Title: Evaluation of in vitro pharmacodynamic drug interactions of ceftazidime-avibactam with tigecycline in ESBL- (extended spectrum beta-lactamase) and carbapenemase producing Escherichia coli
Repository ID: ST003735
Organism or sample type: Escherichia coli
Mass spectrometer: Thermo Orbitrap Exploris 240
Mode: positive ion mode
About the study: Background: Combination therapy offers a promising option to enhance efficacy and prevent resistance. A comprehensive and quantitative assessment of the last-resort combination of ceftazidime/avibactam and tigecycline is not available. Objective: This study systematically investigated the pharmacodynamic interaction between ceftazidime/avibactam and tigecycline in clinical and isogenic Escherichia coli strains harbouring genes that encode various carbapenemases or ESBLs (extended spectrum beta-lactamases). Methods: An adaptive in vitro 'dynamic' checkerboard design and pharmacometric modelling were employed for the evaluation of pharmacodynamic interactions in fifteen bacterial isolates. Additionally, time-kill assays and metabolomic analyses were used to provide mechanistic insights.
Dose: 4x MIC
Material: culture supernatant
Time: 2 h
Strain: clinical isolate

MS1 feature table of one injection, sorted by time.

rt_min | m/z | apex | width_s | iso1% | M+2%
8.50 | 142.9384 | 7.6e5 | 17 | - | -
8.50 | 401.1769 | 7.3e5 | 6 | 18 | -
8.50 | 297.1894 | 6.0e5 | 8 | 13 | -
8.51 | 219.0714 | 9.0e5 | 7 | - | -
8.53 | 86.0963 | 6.9e6 | 8 | - | -
8.53 | 379.1949 | 2.0e6 | 6 | 19 | -
8.55 | 276.1551 | 3.3e6 | 7 | 13 | -
8.55 | 298.1370 | 2.4e6 | 9 | 16 | -
8.55 | 173.1283 | 1.0e6 | 6 | - | -
8.56 | 201.1232 | 1.1e6 | 13 | 14 | -
8.56 | 194.1021 | 8.1e5 | 7 | - | -
8.56 | 351.1661 | 7.4e5 | 6 | 24 | -
8.58 | 403.1756 | 6.9e5 | 8 | 18 | -
8.58 | 364.1977 | 6.2e5 | 9 | 22 | -
8.59 | 291.1425 | 6.7e6 | 19 | 13 | -
8.59 | 150.0582 | 4.6e6 | 13 | - | -
8.59 | 289.0905 | 1.2e6 | 11 | - | -
8.61 | 120.0806 | 1.7e6 | 35 | - | -
8.61 | 221.0031 | 5.9e5 | 8 | - | -
8.62 | 317.1817 | 7.0e5 | 8 | - | -
8.62 | 325.1481 | 5.9e5 | 6 | - | -
8.62 | 436.1800 | 5.8e5 | 8 | - | -
8.64 | 295.1286 | 7.4e6 | 5 | 12 | -
8.64 | 317.1106 | 1.3e6 | 5 | 18 | -
8.64 | 197.1283 | 6.2e5 | 11 | - | -
8.65 | 244.1372 | 8.5e5 | 10 | - | -
8.67 | 270.1577 | 1.4e6 | 7 | - | -
8.67 | 458.3334 | 9.6e5 | 9 | 24 | -
8.67 | 547.1058 | 8.3e5 | 8 | 22 | -
8.67 | 445.2290 | 8.1e5 | 18 | - | -
8.67 | 277.1179 | 6.8e5 | 5 | - | -
8.67 | 610.3185 | 5.9e5 | 12 | - | -
8.68 | 459.2557 | 1.0e6 | 9 | 18 | -
8.70 | 90.0548 | 1.9e6 | 9 | - | -
8.71 | 132.0653 | 7.2e6 | 5 | - | -
8.71 | 401.2869 | 4.3e6 | 12 | 21 | 4
8.71 | 263.1387 | 8.5e5 | 128 | - | -
8.73 | 72.0806 | 6.0e6 | 14 | - | -
8.73 | 150.0581 | 4.8e6 | 17 | 7 | -
8.73 | 100.0756 | 7.8e5 | 35 | - | -
8.73 | 233.1495 | 6.7e5 | 30 | - | -
8.73 | 232.1735 | 6.5e5 | 35 | - | -
8.73 | 296.1354 | 6.5e5 | 7 | - | -
8.73 | 227.6548 | 6.3e5 | 21 | - | -
8.75 | 237.0902 | 5.2e6 | 9 | 9 | 4
8.75 | 253.0852 | 1.2e6 | 13 | - | -
8.76 | 270.1578 | 2.4e6 | 8 | - | -
8.76 | 110.0704 | 7.6e5 | 11 | - | -
8.76 | 447.2446 | 6.4e5 | 7 | - | -
8.76 | 499.2506 | 6.0e5 | 11 | 22 | 27
8.78 | 72.0806 | 6.3e6 | 11 | - | -
8.78 | 364.1613 | 2.1e6 | 10 | - | -
8.79 | 269.1641 | 3.5e6 | 11 | - | -
8.79 | 276.1373 | 1.2e6 | 11 | - | -
8.81 | 332.1813 | 2.6e6 | 6 | 18 | -
8.81 | 354.1632 | 1.5e6 | 6 | 20 | -
8.81 | 268.1266 | 1.2e6 | 6 | - | -
8.81 | 226.1548 | 8.2e5 | 42 | - | -
8.82 | 260.1603 | 3.9e6 | 6 | 12 | -
8.82 | 366.1630 | 2.7e6 | 5 | 18 | -
8.82 | 275.2075 | 2.3e6 | 33 | - | -
8.82 | 415.1619 | 1.7e6 | 11 | - | -
8.82 | 216.1341 | 1.2e6 | 8 | - | -
8.82 | 86.0599 | 1.1e6 | 6 | - | -
8.82 | 431.2497 | 9.9e5 | 11 | 20 | -
8.82 | 346.1969 | 9.7e5 | 8 | 20 | -
8.82 | 246.1445 | 8.6e5 | 13 | 14 | -
8.82 | 282.1422 | 8.4e5 | 6 | - | -
8.82 | 424.2075 | 8.2e5 | 6 | - | -
8.84 | 393.1801 | 2.9e6 | 9 | - | -
8.84 | 269.1106 | 1.6e6 | 12 | 9 | -
8.84 | 145.0970 | 9.3e5 | 7 | - | -
8.85 | 166.0861 | 7.4e6 | 31 | - | -
8.85 | 217.1545 | 7.7e5 | 31 | - | -
8.87 | 414.1981 | 3.3e6 | 12 | 18 | -
8.87 | 197.0895 | 1.7e6 | 8 | - | -
8.87 | 285.1667 | 1.4e6 | 7 | 16 | -
8.87 | 245.1375 | 8.4e5 | 8 | - | -
8.88 | 91.0582 | 2.1e6 | 6 | - | -
8.88 | 159.1126 | 1.8e6 | 13 | - | -
8.88 | 90.0535 | 1.5e6 | 5 | - | -
8.88 | 289.1867 | 1.2e6 | 12 | 21 | -
8.88 | 281.1129 | 1.1e6 | 10 | - | -
8.88 | 558.2874 | 7.3e5 | 9 | - | -
8.88 | 257.1495 | 7.2e5 | 34 | - | -
8.90 | 104.0705 | 6.2e6 | 4 | - | -
8.90 | 227.1001 | 4.4e6 | 7 | 9 | -
8.90 | 272.1603 | 1.1e6 | 7 | - | -
8.90 | 651.3564 | 7.2e5 | 13 | 34 | -
8.90 | 410.1918 | 7.2e5 | 15 | - | -
8.90 | 541.3449 | 6.4e5 | 8 | - | -
8.92 | 253.1181 | 5.3e6 | 7 | 14 | -
8.92 | 339.1660 | 1.5e6 | 23 | 21 | -
8.92 | 317.1816 | 1.2e6 | 7 | - | -
8.93 | 521.2813 | 3.0e6 | 5 | - | -
8.93 | 74.0599 | 1.5e6 | 5 | - | -
8.93 | 511.2369 | 1.2e6 | 13 | - | -
8.93 | 426.2455 | 9.3e5 | 15 | - | -
8.93 | 261.1534 | 8.9e5 | 5 | - | -
8.93 | 299.1001 | 8.2e5 | 6 | - | -
